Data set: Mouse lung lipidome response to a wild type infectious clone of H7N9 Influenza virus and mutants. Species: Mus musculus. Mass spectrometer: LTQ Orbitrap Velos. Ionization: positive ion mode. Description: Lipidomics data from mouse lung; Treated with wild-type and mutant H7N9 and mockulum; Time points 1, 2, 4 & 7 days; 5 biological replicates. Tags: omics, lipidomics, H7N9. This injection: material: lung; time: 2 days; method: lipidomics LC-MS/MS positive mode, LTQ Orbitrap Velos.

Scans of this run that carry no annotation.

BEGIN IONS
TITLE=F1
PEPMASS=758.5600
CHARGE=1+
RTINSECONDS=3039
699.4667 71
503.0704 200
429.0823 114
355.1635 34
340.9764 38
280.9829 159
186.0730 83
184.9642 171
183.9766 999
END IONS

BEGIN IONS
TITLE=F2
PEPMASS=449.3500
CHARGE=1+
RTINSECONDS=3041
433.2546 137
432.3972 70
431.4449 358
404.3446 78
391.2829 200
389.4051 69
386.3101 47
309.1663 391
308.1893 288
307.3232 151
291.1210 965
290.1342 999
289.0365 357
277.2214 41
167.0422 39
151.0641 43
150.0071 80
149.0331 83
143.0688 179
142.0962 582
141.0618 829
85.0973 271
END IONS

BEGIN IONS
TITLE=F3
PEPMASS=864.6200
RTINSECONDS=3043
864.6183 120
847.7134 90
846.6440 897
806.6250 541
802.1455 260
801.1981 936
783.7731 91
728.5048 999
706.5189 120
679.6982 957
678.6648 81
657.5288 90
653.2022 206
604.8026 121
579.2333 82
564.1259 264
563.0472 445
540.5775 213
429.0113 86
355.0524 135
236.9982 90
184.0678 122
END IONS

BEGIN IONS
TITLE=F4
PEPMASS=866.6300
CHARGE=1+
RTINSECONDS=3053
849.7366 198
848.7499 373
828.7969 88
823.0876 75
808.6438 326
807.5953 344
806.7533 109
804.1211 79
803.2573 149
785.6711 64
779.5312 152
768.7253 134
730.7463 88
728.5035 74
683.4957 138
681.6425 999
658.0618 61
655.4460 71
625.5968 133
593.7112 64
355.2313 61
184.0923 72
END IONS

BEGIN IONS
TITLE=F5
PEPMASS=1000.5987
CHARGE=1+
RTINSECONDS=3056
982.7793 999
980.5179 182
964.7941 208
956.5103 333
942.8318 204
941.6620 541
910.6345 401
896.6682 186
877.6150 182
827.9248 220
824.7048 338
788.7827 214
744.6246 206
732.6948 170
523.5356 217
478.3663 314
374.1666 397
358.9729 245
356.9947 174
289.8235 221
263.0094 275
222.1083 237
END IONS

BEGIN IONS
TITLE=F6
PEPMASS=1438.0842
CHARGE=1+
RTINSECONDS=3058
1379.0820 70
915.6404 72
889.6245 62
746.5616 144
732.5748 999
720.5848 137
706.5510 935
END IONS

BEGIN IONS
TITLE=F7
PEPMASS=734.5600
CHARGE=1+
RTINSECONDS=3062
185.9853 109
184.9813 289
184.0230 999
END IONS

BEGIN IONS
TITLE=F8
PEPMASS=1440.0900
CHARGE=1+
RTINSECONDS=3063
1381.1100 109
917.6969 44
916.6110 56
891.6948 34
890.7290 60
889.6228 35
748.6090 113
747.6116 146
746.6127 75
734.5797 619
733.5983 999
732.5750 533
722.6084 64
721.6379 138
720.5994 68
708.5603 498
707.5684 811
706.5920 613
END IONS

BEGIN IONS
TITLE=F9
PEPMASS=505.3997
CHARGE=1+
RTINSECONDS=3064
497.0001 187
489.1275 606
488.2354 356
487.3995 993
486.5397 107
460.3598 719
447.3724 250
446.4129 382
445.4432 191
418.0652 240
417.1695 261
415.0970 228
400.9539 208
352.1630 120
343.0258 205
283.0207 999
282.0573 197
281.0775 359
266.3167 126
223.1312 99
221.1234 167
184.1217 189
END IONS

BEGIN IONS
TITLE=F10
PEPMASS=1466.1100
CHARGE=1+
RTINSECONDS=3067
1407.1055 62
917.6345 37
916.6418 55
748.6039 85
747.5792 152
746.5854 86
734.5720 589
733.5847 999
732.6029 585
END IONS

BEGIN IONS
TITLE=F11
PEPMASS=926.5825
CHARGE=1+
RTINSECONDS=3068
909.6429 99
908.7008 999
867.5262 510
866.4789 156
854.4845 123
842.6455 83
826.5776 77
758.4398 86
743.6122 167
732.6982 88
670.4155 117
653.7501 70
633.1001 138
624.6901 112
623.6588 95
598.0139 102
584.7152 183
565.3510 94
550.3839 131
478.5215 99
413.3207 80
349.4156 92
END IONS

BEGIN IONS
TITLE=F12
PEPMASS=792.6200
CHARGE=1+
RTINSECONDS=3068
775.5042 48
774.5750 347
756.5851 53
754.5975 120
746.7977 34
734.6084 764
733.5416 378
732.5861 55
715.2240 33
651.6964 841
650.7638 77
649.7100 47
624.4976 33
623.6068 315
612.7151 48
609.4941 45
607.6902 999
606.6569 181
605.6981 125
496.5109 48
385.3873 33
184.0343 353
END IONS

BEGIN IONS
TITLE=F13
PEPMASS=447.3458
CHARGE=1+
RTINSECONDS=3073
307.1494 305
289.0757 999
148.9446 58
141.0805 701
99.0873 159
85.1218 184
END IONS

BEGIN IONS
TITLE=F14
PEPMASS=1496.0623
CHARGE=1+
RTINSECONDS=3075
1496.0433 161
1437.2587 242
1370.1699 54
1327.0790 45
1196.0015 55
1142.9401 91
1130.9125 198
1130.0350 693
1002.8939 47
931.6974 64
804.7498 49
778.7165 45
764.6251 999
763.6456 59
762.5846 160
749.1774 52
748.4729 802
746.6289 206
734.6937 99
733.5792 129
732.6371 644
706.6123 100
END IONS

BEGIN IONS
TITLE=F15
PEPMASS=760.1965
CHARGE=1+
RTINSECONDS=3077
701.4503 40
700.4297 64
447.0013 36
445.0325 522
429.0477 304
372.9596 66
371.6789 51
371.0521 999
355.0371 945
340.9600 89
280.9841 53
266.9357 134
183.9943 316
END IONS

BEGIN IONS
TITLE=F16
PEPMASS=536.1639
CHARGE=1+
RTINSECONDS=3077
415.0371 179
359.0291 130
344.9766 358
341.0186 89
326.9660 98
299.0621 999
281.0515 770
239.0947 56
225.0432 101
223.0636 86
221.0843 134
184.0734 280
167.0555 174
149.0450 713
147.0658 50
END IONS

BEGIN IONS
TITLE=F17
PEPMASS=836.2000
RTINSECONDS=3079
818.6256 36
801.1650 696
800.1902 45
785.0719 72
776.5675 32
754.5870 377
653.1395 171
652.4130 60
651.5808 999
650.5919 38
637.2112 32
579.1158 172
563.1000 212
505.1835 60
489.1041 36
431.0844 31
371.0781 46
355.0442 92
183.9949 57
END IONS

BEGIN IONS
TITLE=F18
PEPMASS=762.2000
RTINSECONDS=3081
744.5933 131
703.5264 99
702.5447 135
621.5928 58
577.5663 192
478.4689 57
447.0791 584
446.1270 268
445.1922 412
431.0971 358
430.1933 151
429.1234 240
373.0562 999
372.0699 535
371.0903 985
357.0243 978
356.0677 489
355.0682 943
340.9854 103
269.1310 94
266.9897 131
183.9810 407
END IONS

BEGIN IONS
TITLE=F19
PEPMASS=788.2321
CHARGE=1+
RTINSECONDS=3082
744.4574 43
647.4943 100
646.4897 336
645.4871 38
624.5092 95
184.0735 999
164.0085 167
120.9664 145
END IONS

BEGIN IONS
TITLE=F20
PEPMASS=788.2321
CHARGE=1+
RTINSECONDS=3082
770.6178 51
745.5128 251
744.5231 999
743.5228 44
729.5042 91
728.5051 119
664.5590 63
660.5907 33
647.5709 301
646.5760 721
645.6119 77
603.5814 369
581.1694 40
445.1346 81
429.1227 70
371.0718 238
355.1701 158
184.0280 228
END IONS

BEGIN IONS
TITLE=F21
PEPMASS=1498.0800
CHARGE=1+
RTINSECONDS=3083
1439.0496 214
1132.4244 173
1131.6326 446
1130.3988 84
948.7828 49
808.6517 48
791.6432 50
785.0438 54
780.6221 79
778.7065 62
766.5992 999
765.7271 189
764.6344 44
754.5735 74
750.6213 120
749.6230 250
748.7508 186
747.6826 53
746.5575 117
734.5602 80
733.7012 269
732.7194 813
END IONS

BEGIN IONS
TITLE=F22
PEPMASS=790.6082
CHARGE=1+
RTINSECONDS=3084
732.6036 999
649.5326 142
605.6907 396
184.0012 75
END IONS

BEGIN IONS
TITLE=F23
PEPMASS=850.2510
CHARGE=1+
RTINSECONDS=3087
832.6947 165
815.1411 999
790.5638 138
789.6033 67
577.0659 79
536.3670 100
534.3883 146
533.2676 124
503.2101 147
479.4302 67
478.3851 312
477.3534 125
476.3194 333
445.1870 194
429.0722 153
371.1643 163
355.0871 616
341.0121 66
302.0090 185
300.0517 67
281.0837 82
184.0234 66
END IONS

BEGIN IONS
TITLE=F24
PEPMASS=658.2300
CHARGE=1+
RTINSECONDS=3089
313.0954 31
311.0989 38
239.0761 410
238.0799 297
237.0795 999
163.0605 72
END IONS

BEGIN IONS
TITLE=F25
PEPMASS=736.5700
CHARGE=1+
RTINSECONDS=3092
187.0816 77
186.0781 364
185.0773 346
184.0736 999
125.0001 61
END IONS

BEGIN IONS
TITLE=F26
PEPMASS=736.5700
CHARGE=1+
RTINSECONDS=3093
677.5740 34
186.9566 98
185.9843 430
184.9682 395
183.9865 999
END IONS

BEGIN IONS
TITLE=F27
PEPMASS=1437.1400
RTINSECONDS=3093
917.8578 51
916.7655 41
915.7776 903
915.1711 85
746.6416 95
733.7056 63
732.6143 999
705.6365 576
704.6923 40
END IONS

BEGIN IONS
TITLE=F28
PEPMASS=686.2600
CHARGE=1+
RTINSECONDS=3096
669.1752 344
668.4987 156
667.5593 170
627.4110 110
626.5665 315
609.0997 813
579.0563 279
562.4645 215
505.1562 107
447.0918 95
431.0526 949
430.1213 495
429.1022 609
373.0034 171
371.0430 999
357.0953 197
356.0185 160
355.0077 912
343.0862 124
341.0619 103
281.0319 110
184.0671 225
END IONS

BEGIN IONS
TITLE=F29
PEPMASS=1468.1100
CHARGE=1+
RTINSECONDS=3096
186.0782 111
185.0774 213
184.0737 999
125.0002 48
END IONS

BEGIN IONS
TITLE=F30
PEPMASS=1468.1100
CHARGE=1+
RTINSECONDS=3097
1409.1771 78
918.6919 52
917.7656 60
750.6578 52
749.6134 114
748.6041 184
747.6362 133
746.6573 39
736.5748 260
735.5895 804
734.5924 999
733.6149 752
732.6340 280
END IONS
